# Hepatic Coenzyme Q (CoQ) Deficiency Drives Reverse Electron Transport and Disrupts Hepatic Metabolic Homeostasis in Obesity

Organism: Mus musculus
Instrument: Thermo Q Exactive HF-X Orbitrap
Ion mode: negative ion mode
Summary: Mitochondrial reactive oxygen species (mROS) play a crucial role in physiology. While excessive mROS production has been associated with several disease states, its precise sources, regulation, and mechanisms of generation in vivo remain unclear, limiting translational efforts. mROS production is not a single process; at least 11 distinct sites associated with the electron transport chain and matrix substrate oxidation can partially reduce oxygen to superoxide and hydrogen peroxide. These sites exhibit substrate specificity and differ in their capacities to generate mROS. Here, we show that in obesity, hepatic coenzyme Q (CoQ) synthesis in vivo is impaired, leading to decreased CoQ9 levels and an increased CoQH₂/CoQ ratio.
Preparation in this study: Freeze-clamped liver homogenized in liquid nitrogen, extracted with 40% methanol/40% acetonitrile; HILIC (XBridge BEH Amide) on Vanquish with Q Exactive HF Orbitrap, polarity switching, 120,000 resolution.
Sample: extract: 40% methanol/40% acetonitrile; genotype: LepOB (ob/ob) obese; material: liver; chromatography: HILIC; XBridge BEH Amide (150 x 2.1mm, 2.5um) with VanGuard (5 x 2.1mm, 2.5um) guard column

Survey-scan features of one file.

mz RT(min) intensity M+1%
236.005 1.81 9.5e4 -
135.093 1.81 5.1e4 -
133.077 1.81 4.7e4 -
196.025 1.81 3.0e4 -
337.237 1.81 2.7e4 -
205.160 1.81 2.7e4 -
269.249 1.81 2.4e4 -
265.075 1.83 1.2e5 -
185.155 1.83 1.0e5 -
205.036 1.83 8.3e4 -
297.244 1.83 8.0e4 -
241.217 1.83 7.9e4 -
267.091 1.83 7.3e4 -
213.186 1.83 4.4e4 -
139.897 1.83 1.5e4 -
171.139 1.85 1.9e5 -
806.500 1.85 1.6e5 56
478.294 1.85 1.6e5 -
838.564 1.85 1.5e5 48
145.087 1.85 1.4e5 -
742.541 1.85 1.1e5 55
740.526 1.85 1.1e5 43
121.041 1.85 1.1e5 -
736.494 1.85 9.5e4 -
761.584 1.85 9.3e4 49
909.553 1.85 9.2e4 64
808.516 1.85 8.8e4 55
714.509 1.85 8.7e4 45
911.568 1.85 7.2e4 57
890.596 1.85 7.2e4 59
501.322 1.85 6.9e4 38
814.563 1.85 6.7e4 -
173.119 1.85 6.5e4 -
782.500 1.85 6.0e4 -
134.047 1.85 5.3e4 -
221.038 1.85 4.8e4 -
221.155 1.85 4.3e4 -
747.519 1.85 4.2e4 -
251.086 1.85 4.1e4 -
792.579 1.85 3.5e4 -
832.515 1.85 3.5e4 -
791.566 1.85 2.6e4 -
169.087 1.85 2.5e4 -
201.113 1.85 2.3e4 -
214.833 1.85 2.3e4 -
391.286 1.85 2.2e4 -
162.104 1.85 1.7e4 -
145.077 1.87 1.0e5 -
171.103 1.87 7.4e4 -
175.098 1.87 3.8e4 -
159.103 1.87 3.0e4 -
219.176 1.87 2.8e4 -
335.223 1.87 2.3e4 -
926.613 1.87 1.6e4 -
224.993 1.87 1.5e4 -
331.192 1.87 1.5e4 -
267.748 1.89 1.8e5 -
269.746 1.89 1.6e5 -
136.967 1.89 1.4e5 -
115.077 1.89 1.3e5 -
227.794 1.89 9.4e4 -
242.176 1.89 9.0e4 -
361.202 1.89 8.8e4 -
165.056 1.89 7.4e4 -
271.744 1.89 4.4e4 -
465.286 1.89 4.1e4 -
116.899 1.89 2.8e4 -
312.731 1.89 2.4e4 -
621.306 1.91 4.9e4 -
405.265 1.91 3.3e4 -
314.729 1.91 2.2e4 -
310.733 1.91 1.6e4 -
114.902 1.93 8.3e4 -
524.299 1.93 8.0e4 -
161.885 1.93 7.9e4 -
116.900 1.93 4.1e4 -
139.916 1.93 3.8e4 -
204.067 1.93 3.5e4 -
94.975 1.93 2.3e4 -
871.694 1.93 2.1e4 47
101.061 1.95 1.8e5 5
114.920 1.95 1.5e5 -
137.918 1.95 1.3e5 -
160.908 1.95 1.2e5 -
596.288 1.95 1.2e5 27
241.083 1.95 7.6e4 -
98.907 1.95 7.0e4 -
116.918 1.95 6.7e4 -
117.019 1.95 6.1e4 -
180.034 1.95 5.1e4 -
189.004 1.95 4.9e4 -
536.266 1.95 3.5e4 -
435.252 1.95 3.4e4 -
672.274 1.95 3.3e4 -
280.709 1.95 3.3e4 -
216.916 1.95 3.0e4 -
100.905 1.95 3.0e4 -
139.915 1.95 2.7e4 -
514.498 1.95 2.2e4 -
166.984 1.95 1.9e4 -
207.832 1.95 1.8e4 -
204.968 1.95 1.7e4 -
216.946 1.95 1.6e4 -
186.923 1.95 1.5e4 -
265.750 1.98 9.3e4 -
276.714 1.98 8.9e4 -
278.712 1.98 7.2e4 -
181.917 1.98 5.6e4 -
273.886 1.98 4.6e4 -
264.043 1.98 4.6e4 -
125.036 1.98 4.5e4 -
92.977 1.98 4.4e4 -
205.835 1.98 4.1e4 -
274.716 1.98 3.9e4 -
183.865 1.98 3.5e4 -
301.104 1.98 3.4e4 -
203.837 1.98 2.6e4 -
161.009 1.98 2.1e4 -
141.913 1.98 1.9e4 -
90.028 1.98 1.5e4 -
167.852 2.00 1.9e5 -
158.870 2.00 1.8e5 -
291.793 2.00 1.3e5 -
156.872 2.00 1.3e5 -
117.056 2.00 1.2e5 -
293.791 2.00 8.4e4 -
289.795 2.00 7.5e4 -
171.848 2.00 6.8e4 -
140.919 2.00 6.1e4 -
142.917 2.00 6.1e4 -
201.822 2.00 5.8e4 -
160.868 2.00 5.4e4 -
270.946 2.00 4.9e4 -
144.854 2.00 4.0e4 -
311.698 2.00 3.5e4 -
313.696 2.00 2.8e4 -
142.856 2.00 2.6e4 -
181.867 2.00 2.4e4 -
131.072 2.02 1.9e5 6
76.970 2.02 1.4e5 -
111.020 2.02 6.7e4 -
140.987 2.02 5.4e4 -
95.980 2.02 4.6e4 -
171.066 2.02 1.7e4 -
99.926 2.04 3.7e4 -
621.334 2.04 3.0e4 -
365.234 2.04 2.6e4 -
143.916 2.07 7.7e4 -
174.017 2.07 4.2e4 -
206.082 2.07 3.5e4 -
134.894 2.07 3.3e4 -
140.986 2.09 5.7e4 -
182.921 2.09 4.2e4 -
114.934 2.09 2.3e4 -
140.957 2.09 1.8e4 -
224.023 2.09 1.6e4 -
154.948 2.11 1.3e5 -
173.958 2.11 5.4e4 18
192.067 2.11 2.9e4 -
117.929 2.14 6.0e4 -
174.955 2.14 3.4e4 -
142.996 2.14 2.6e4 -
195.906 2.14 2.2e4 -
146.966 2.14 1.8e4 -
100.986 2.14 1.7e4 -
143.991 2.14 1.5e4 -
194.906 2.16 1.3e5 -
227.067 2.16 5.7e4 -
196.994 2.16 5.0e4 -
232.925 2.16 2.1e4 -
530.279 2.16 2.0e4 -
178.944 2.18 5.3e4 -
270.977 2.18 2.3e4 -
467.302 2.20 1.3e5 28
405.265 2.20 2.6e4 -
677.356 2.20 1.8e4 -
193.036 2.22 2.2e4 -
180.943 2.22 1.8e4 -
414.097 2.25 6.4e4 21
216.944 2.25 2.2e4 -
152.083 2.25 2.0e4 -
277.020 2.27 1.7e5 -
75.009 2.27 1.3e5 -
103.004 2.27 1.3e5 -
294.047 2.27 7.0e4 -
204.971 2.27 6.4e4 -
165.056 2.27 4.9e4 -
238.877 2.27 3.8e4 -
232.979 2.27 3.6e4 -
496.099 2.27 3.5e4 -
345.016 2.27 3.3e4 -
96.977 2.27 3.2e4 -
96.976 2.27 3.2e4 -
184.919 2.27 2.6e4 -
187.840 2.27 2.1e4 -
145.051 2.27 1.9e4 -
96.970 2.27 1.7e4 -
268.851 2.27 1.7e4 -
586.133 2.29 1.7e5 -
494.120 2.29 1.4e5 24
603.160 2.29 7.1e4 -
182.922 2.29 5.3e4 -
236.879 2.29 3.6e4 -
165.019 2.29 3.5e4 -
130.087 2.29 2.6e4 -
176.843 2.29 1.7e4 -
270.849 2.29 1.6e4 -
336.776 2.29 1.6e4 -
253.031 2.31 1.8e5 8
87.009 2.31 1.3e5 -
176.984 2.31 8.8e4 -
382.063 2.31 7.6e4 -
275.052 2.31 7.3e4 -
101.024 2.31 7.0e4 -
118.015 2.31 4.6e4 -
84.009 2.31 3.6e4 -
122.976 2.31 3.1e4 -
229.000 2.31 3.0e4 -
251.838 2.31 2.9e4 -
127.004 2.31 2.4e4 -
162.041 2.31 2.2e4 -
203.853 2.31 2.2e4 -
144.030 2.31 2.0e4 -
251.041 2.31 2.0e4 -
413.057 2.31 1.9e4 -
182.989 2.31 1.9e4 -
228.932 2.31 1.9e4 -
94.030 2.31 1.9e4 -
368.977 2.31 1.8e4 -
96.993 2.31 1.7e4 -
178.843 2.31 1.7e4 -
276.036 2.34 1.9e5 10
180.924 2.34 1.8e5 -
103.957 2.34 1.8e5 -
179.919 2.34 1.5e5 -
258.025 2.34 1.4e5 -
256.996 2.34 1.3e5 -
83.014 2.34 1.2e5 -
381.079 2.34 8.4e4 14
338.999 2.34 8.2e4 -
374.992 2.34 7.9e4 -
383.047 2.34 7.8e4 -
132.982 2.34 6.5e4 -
115.004 2.34 6.1e4 -
221.030 2.34 5.9e4 -
130.015 2.34 5.5e4 -
177.041 2.34 5.3e4 -
250.057 2.34 5.2e4 -
141.047 2.34 4.6e4 -
255.012 2.34 4.6e4 -
291.945 2.34 4.3e4 -
132.896 2.34 4.0e4 -
250.064 2.34 3.6e4 -
270.942 2.34 3.5e4 -
337.015 2.34 3.1e4 -
254.961 2.34 3.1e4 -
128.035 2.34 3.0e4 -
201.855 2.34 2.7e4 -
387.026 2.34 2.6e4 -
135.971 2.34 2.3e4 -
410.987 2.34 2.3e4 -
114.020 2.34 2.0e4 -
114.936 2.34 2.0e4 -
203.834 2.34 1.7e4 -
354.042 2.34 1.6e4 -
336.964 2.34 1.6e4 -
407.280 2.36 1.7e5 27
175.025 2.36 7.7e4 -
270.908 2.36 5.2e4 -
181.012 2.36 4.1e4 -
194.991 2.36 3.8e4 -
272.905 2.36 3.8e4 -
180.942 2.36 3.6e4 -
158.082 2.36 3.4e4 -
238.757 2.36 3.2e4 -
362.960 2.36 2.8e4 -
288.951 2.36 2.5e4 -
140.956 2.36 2.4e4 -
96.009 2.36 2.0e4 -
212.018 2.36 1.6e4 -
181.010 2.38 1.1e5 -
127.001 2.38 4.5e4 -
499.306 2.38 3.5e4 -
272.039 2.38 3.4e4 -
156.999 2.38 1.6e4 -
269.924 2.38 1.5e4 -
236.759 2.40 1.4e5 -
286.974 2.40 4.1e4 -
404.970 2.40 3.8e4 -
463.012 2.40 3.5e4 -
162.960 2.40 2.1e4 -
216.946 2.40 2.0e4 -
258.987 2.40 2.0e4 -
330.998 2.40 1.8e4 -
90.971 2.40 1.5e4 -
181.051 2.42 1.4e5 -
246.981 2.42 8.6e4 -
204.971 2.42 7.3e4 -
240.964 2.42 4.1e4 -
134.894 2.42 3.8e4 -
280.957 2.42 3.4e4 -
373.078 2.42 3.0e4 -
486.973 2.42 2.5e4 -
168.912 2.42 2.1e4 -
444.963 2.42 2.0e4 -
310.935 2.42 1.8e4 -
236.048 2.45 9.8e4 -
178.944 2.45 9.5e4 -
116.972 2.45 8.6e4 -
322.967 2.45 4.9e4 -
166.018 2.45 4.5e4 -
421.002 2.45 4.2e4 -
328.984 2.45 4.1e4 -
238.045 2.45 3.8e4 -
332.982 2.45 3.0e4 -
180.943 2.45 2.9e4 -
188.939 2.45 2.3e4 -
272.935 2.45 2.1e4 -
141.079 2.45 1.8e4 -
263.013 2.47 4.8e4 -
456.995 2.47 2.5e4 -
381.009 2.49 1.3e5 -
167.836 2.49 1.1e5 -
428.112 2.49 1.0e5 17
305.023 2.49 9.8e4 -
219.007 2.49 7.5e4 -
157.871 2.49 7.1e4 -
208.935 2.49 6.7e4 -
210.990 2.49 4.0e4 -
230.998 2.49 3.8e4 -
252.970 2.49 3.5e4 -
227.059 2.49 2.8e4 -
212.835 2.49 2.8e4 -
414.985 2.49 2.6e4 -
143.030 2.49 2.2e4 -
304.940 2.49 2.0e4 -
180.840 2.49 1.5e4 -
500.310 2.49 1.5e4 -
148.024 2.49 1.5e4 -
134.047 2.51 1.5e5 -
124.988 2.51 9.4e4 -
146.028 2.51 8.8e4 -
121.004 2.51 6.1e4 -
132.896 2.51 5.3e4 -
83.025 2.51 4.5e4 -
222.937 2.51 3.6e4 -
98.967 2.51 3.3e4 -
356.965 2.51 3.3e4 -
74.962 2.51 2.7e4 -
180.926 2.51 2.2e4 -
157.872 2.53 1.1e5 -
145.003 2.53 4.9e4 -
159.869 2.53 4.8e4 -
141.047 2.53 4.4e4 -
166.018 2.53 4.3e4 -
314.954 2.53 2.8e4 -
298.923 2.53 2.6e4 -
378.242 2.53 2.5e4 -
132.923 2.53 2.1e4 -
232.951 2.56 3.2e4 -
198.892 2.56 2.7e4 -
332.920 2.56 2.3e4 -
290.910 2.56 2.1e4 -
274.879 2.56 2.0e4 -
200.889 2.56 2.0e4 -
276.959 2.56 1.8e4 -
258.848 2.56 1.7e4 -
198.976 2.56 1.6e4 -
208.907 2.56 1.6e4 -
302.066 2.58 1.4e5 -
326.111 2.58 8.0e4 -
274.962 2.58 5.6e4 -
304.063 2.58 4.7e4 -
131.035 2.58 2.2e4 -
248.838 2.58 2.1e4 -
152.945 2.60 3.1e4 -
250.917 2.60 3.1e4 -
250.835 2.60 3.0e4 -
252.832 2.60 2.7e4 -
226.801 2.60 2.7e4 -
242.997 2.60 2.6e4 -
308.876 2.60 2.5e4 -
156.965 2.60 2.3e4 -
266.865 2.60 2.2e4 -
252.914 2.60 1.7e4 -
350.948 2.60 1.5e4 -
150.948 2.63 7.9e4 -
134.836 2.63 6.3e4 -
118.005 2.63 4.5e4 -
268.862 2.63 2.0e4 -
164.836 2.63 1.9e4 -
126.904 2.65 1.9e5 -
199.805 2.65 1.4e5 -
224.804 2.65 5.8e4 -
184.862 2.65 4.1e4 -
286.828 2.65 3.4e4 -
284.831 2.65 2.5e4 -
207.927 2.65 1.9e4 -
134.479 2.65 1.5e4 -
98.967 2.67 1.2e5 -
